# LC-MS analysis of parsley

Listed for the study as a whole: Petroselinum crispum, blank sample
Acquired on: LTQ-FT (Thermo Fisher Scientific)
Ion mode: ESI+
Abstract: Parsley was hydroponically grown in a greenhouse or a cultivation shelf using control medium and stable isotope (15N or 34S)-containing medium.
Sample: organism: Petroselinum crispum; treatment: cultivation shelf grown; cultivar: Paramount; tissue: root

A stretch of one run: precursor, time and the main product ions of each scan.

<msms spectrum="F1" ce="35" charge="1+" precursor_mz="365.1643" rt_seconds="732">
<mz>147.023 164.978 183.040 237.030 244.923 274.158 275.258 283.181 305.219 347.263</mz>
<i>8 10 100 5 3 77 5 5 15 10</i>
</msms>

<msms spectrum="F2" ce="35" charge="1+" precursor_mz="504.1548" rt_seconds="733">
<mz>147.948 324.100 356.151 357.057 388.059</mz>
<i>100 5 3 8 3</i>
</msms>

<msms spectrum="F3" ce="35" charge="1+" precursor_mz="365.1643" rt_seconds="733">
<mz>147.040 165.066 183.064 245.190 274.170 275.083 283.192 305.258 347.166 356.301</mz>
<i>10 12 100 4 60 6 3 5 9 3</i>
</msms>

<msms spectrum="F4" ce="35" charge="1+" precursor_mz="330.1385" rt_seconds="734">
<mz>120.003 129.977 148.048 217.029 239.123 312.249</mz>
<i>6 4 100 3 32 20</i>
</msms>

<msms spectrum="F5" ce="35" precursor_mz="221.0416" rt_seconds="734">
<mz>73.914 91.943 112.978 121.000 129.877 131.117 132.120 175.094 193.111 202.106 203.056</mz>
<i>5 7 12 4 9 12 3 25 5 16 100</i>
</msms>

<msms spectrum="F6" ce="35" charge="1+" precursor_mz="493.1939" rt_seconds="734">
<mz>148.041 148.933 182.994 296.162 302.213 311.120 346.008 394.941 475.225</mz>
<i>70 16 4 5 6 3 100 4 4</i>
</msms>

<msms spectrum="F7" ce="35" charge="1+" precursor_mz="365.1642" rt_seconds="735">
<mz>147.052 165.081 183.062 274.185 305.177 347.150</mz>
<i>11 10 100 38 5 6</i>
</msms>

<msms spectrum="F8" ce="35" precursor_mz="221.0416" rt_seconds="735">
<mz>71.940 86.060 91.903 122.132 129.938 130.992 132.037 135.068 154.037 156.880 161.154 174.059 175.101 184.788 192.033 203.022</mz>
<i>4 4 4 9 9 44 6 6 8 9 9 17 4 8 4 100</i>
</msms>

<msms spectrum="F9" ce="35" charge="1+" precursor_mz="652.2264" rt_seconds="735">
<mz>270.825 288.313 289.076 307.049 310.209 321.086 324.208 325.023 342.862 472.301 486.563 487.286 489.436 490.062 505.002 634.212</mz>
<i>11 9 25 9 22 3 3 100 19 4 13 7 12 82 6 3</i>
</msms>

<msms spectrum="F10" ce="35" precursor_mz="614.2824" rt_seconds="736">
<mz>204.082 287.139 337.002 368.840 413.342 445.964 452.331 467.023 496.385 515.779 522.610 524.441 541.429 595.969</mz>
<i>6 5 6 12 4 5 6 43 4 16 5 6 100 9</i>
</msms>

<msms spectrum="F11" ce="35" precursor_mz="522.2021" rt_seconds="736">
<mz>148.048 163.178 165.059 183.088 223.144 254.953 270.205 289.027 298.358 306.930 324.843 329.777 336.951 338.716 340.096 342.808 359.915 374.937 430.747 485.564 486.271 486.988 503.238 504.335 505.031</mz>
<i>100 7 7 79 6 4 7 8 15 4 75 4 5 4 41 34 6 5 3 5 6 25 8 13 32</i>
</msms>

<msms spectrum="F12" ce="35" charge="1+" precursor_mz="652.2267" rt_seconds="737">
<mz>258.941 271.016 288.878 306.883 310.092 324.986 342.304 342.921 432.794 451.124 471.656 486.939 489.297 490.105 504.905</mz>
<i>5 9 31 7 28 100 6 19 3 6 4 9 10 89 6</i>
</msms>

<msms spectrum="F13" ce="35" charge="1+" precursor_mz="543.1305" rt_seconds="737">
<mz>363.175 381.119</mz>
<i>13 100</i>
</msms>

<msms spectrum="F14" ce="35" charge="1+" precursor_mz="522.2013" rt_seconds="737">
<mz>148.059 162.922 165.039 183.039 296.311 324.294 324.968 329.980 339.362 340.204 343.287 450.479 468.823 486.263 486.976 503.969 504.867</mz>
<i>57 4 7 43 4 11 100 5 9 17 3 4 3 6 19 18 38</i>
</msms>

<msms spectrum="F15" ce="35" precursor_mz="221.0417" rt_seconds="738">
<mz>73.997 83.992 84.910 91.053 91.931 113.139 130.105 131.991 139.042 150.936 153.090 167.161 173.220 174.005 174.953 184.004 202.077 203.122 204.082</mz>
<i>5 20 4 7 7 15 75 24 7 7 7 12 12 50 23 5 46 100 44</i>
</msms>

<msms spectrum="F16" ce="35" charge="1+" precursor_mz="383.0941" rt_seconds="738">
<mz>172.845 177.158 214.246 221.023 237.248 238.799 284.830 292.196 293.276 295.184 296.329 321.036 323.354 337.956 353.788 365.058 366.223</mz>
<i>7 14 33 21 7 17 13 17 22 4 5 39 6 49 8 100 29</i>
</msms>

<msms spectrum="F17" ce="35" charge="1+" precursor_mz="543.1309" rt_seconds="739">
<mz>363.161 381.122</mz>
<i>7 100</i>
</msms>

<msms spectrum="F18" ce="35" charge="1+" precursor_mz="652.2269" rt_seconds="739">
<mz>271.092 288.810 306.953 310.179 324.899 342.268 343.014 450.865 489.958</mz>
<i>4 12 3 25 69 3 9 4 100</i>
</msms>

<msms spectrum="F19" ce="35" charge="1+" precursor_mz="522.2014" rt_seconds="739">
<mz>147.975 163.049 165.009 182.961 288.728 306.925 324.307 324.932 340.126 341.340 342.352 342.995 360.256 389.423 424.116 450.924 503.691 504.779</mz>
<i>65 8 4 21 20 3 8 100 10 5 18 29 5 3 3 5 9 46</i>
</msms>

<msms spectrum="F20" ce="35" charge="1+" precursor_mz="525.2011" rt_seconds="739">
<mz>182.890 184.214 272.709 281.701 321.103 321.998 325.086 326.977 344.275 354.221 356.067 362.416 363.310 379.065 389.295 427.320 434.070 434.945 435.741 444.396 487.272 506.892</mz>
<i>6 3 4 5 9 5 5 6 3 9 3 100 39 6 5 16 5 10 4 68 9 30</i>
</msms>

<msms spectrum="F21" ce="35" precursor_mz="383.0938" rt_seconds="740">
<mz>155.883 203.237 221.045 280.768 291.112 291.755 292.356 293.349 303.144 323.293 338.193 339.071 347.235 358.867 365.375 366.290</mz>
<i>4 14 52 11 13 100 6 73 18 4 15 29 4 16 78 5</i>
</msms>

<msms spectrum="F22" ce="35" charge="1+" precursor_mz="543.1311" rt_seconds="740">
<mz>363.122 381.126</mz>
<i>5 100</i>
</msms>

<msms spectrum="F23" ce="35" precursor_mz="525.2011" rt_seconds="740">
<mz>187.935 314.235 345.311 353.869 362.449 363.157 394.259 427.217 434.219 435.279 444.324 488.142</mz>
<i>4 5 6 6 100 35 3 7 16 5 86 3</i>
</msms>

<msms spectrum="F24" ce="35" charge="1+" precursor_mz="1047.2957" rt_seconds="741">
<mz>734.325 746.161</mz>
<i>100 70</i>
</msms>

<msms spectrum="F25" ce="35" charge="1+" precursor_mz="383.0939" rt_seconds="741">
<mz>172.954 184.962 200.907 219.107 221.066 291.364 292.118 295.236 323.266 338.896 364.189 365.100 366.231</mz>
<i>38 9 14 12 100 55 28 24 68 21 19 94 8</i>
</msms>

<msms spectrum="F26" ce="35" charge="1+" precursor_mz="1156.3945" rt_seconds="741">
<mz>914.042</mz>
<i>100</i>
</msms>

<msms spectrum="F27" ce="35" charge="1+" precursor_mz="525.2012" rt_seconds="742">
<mz>362.702 443.722</mz>
<i>24 100</i>
</msms>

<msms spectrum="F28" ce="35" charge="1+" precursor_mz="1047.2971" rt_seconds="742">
<mz>635.522</mz>
<i>100</i>
</msms>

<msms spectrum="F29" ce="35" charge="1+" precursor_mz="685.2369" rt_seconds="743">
<mz>378.805 558.735</mz>
<i>72 100</i>
</msms>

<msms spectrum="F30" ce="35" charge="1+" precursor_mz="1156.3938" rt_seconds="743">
<mz>610.167 714.550 895.610</mz>
<i>87 100 35</i>
</msms>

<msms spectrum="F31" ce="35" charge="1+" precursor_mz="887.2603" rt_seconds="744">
<mz>347.297 542.523 690.931</mz>
<i>52 44 100</i>
</msms>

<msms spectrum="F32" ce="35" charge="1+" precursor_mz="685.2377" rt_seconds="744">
<mz>335.388</mz>
<i>100</i>
</msms>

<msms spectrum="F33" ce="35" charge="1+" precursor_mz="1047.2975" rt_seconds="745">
<mz>885.146</mz>
<i>100</i>
</msms>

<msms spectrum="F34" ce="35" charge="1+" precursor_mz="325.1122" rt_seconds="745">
<mz>96.923 126.886 144.949 162.973 212.105 253.085 258.934 268.160 269.146 271.090 289.099 307.101</mz>
<i>4 7 15 50 4 3 3 100 20 9 19 5</i>
</msms>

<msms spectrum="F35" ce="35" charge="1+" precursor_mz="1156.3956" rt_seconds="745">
<mz>933.920</mz>
<i>100</i>
</msms>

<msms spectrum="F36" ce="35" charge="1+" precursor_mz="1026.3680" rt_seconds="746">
<mz>691.468</mz>
<i>100</i>
</msms>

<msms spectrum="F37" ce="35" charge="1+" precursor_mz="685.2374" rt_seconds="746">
<mz>570.344 579.225</mz>
<i>36 100</i>
</msms>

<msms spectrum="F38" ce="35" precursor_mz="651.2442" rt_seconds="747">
<mz>297.164 325.071 326.146 367.169 392.401 406.475 422.340 468.361 471.208 487.734 512.498 579.127 612.985 633.065</mz>
<i>15 94 100 17 21 14 11 14 61 44 20 12 6 5</i>
</msms>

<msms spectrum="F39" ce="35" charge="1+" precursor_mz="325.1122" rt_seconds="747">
<mz>97.011 126.943 144.883 162.949 212.147 247.131 253.103 258.983 268.200 269.283 271.007 288.826 306.994</mz>
<i>10 14 27 95 4 3 8 9 100 22 30 75 13</i>
</msms>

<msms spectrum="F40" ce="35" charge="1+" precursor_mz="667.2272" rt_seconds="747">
<mz>567.333</mz>
<i>100</i>
</msms>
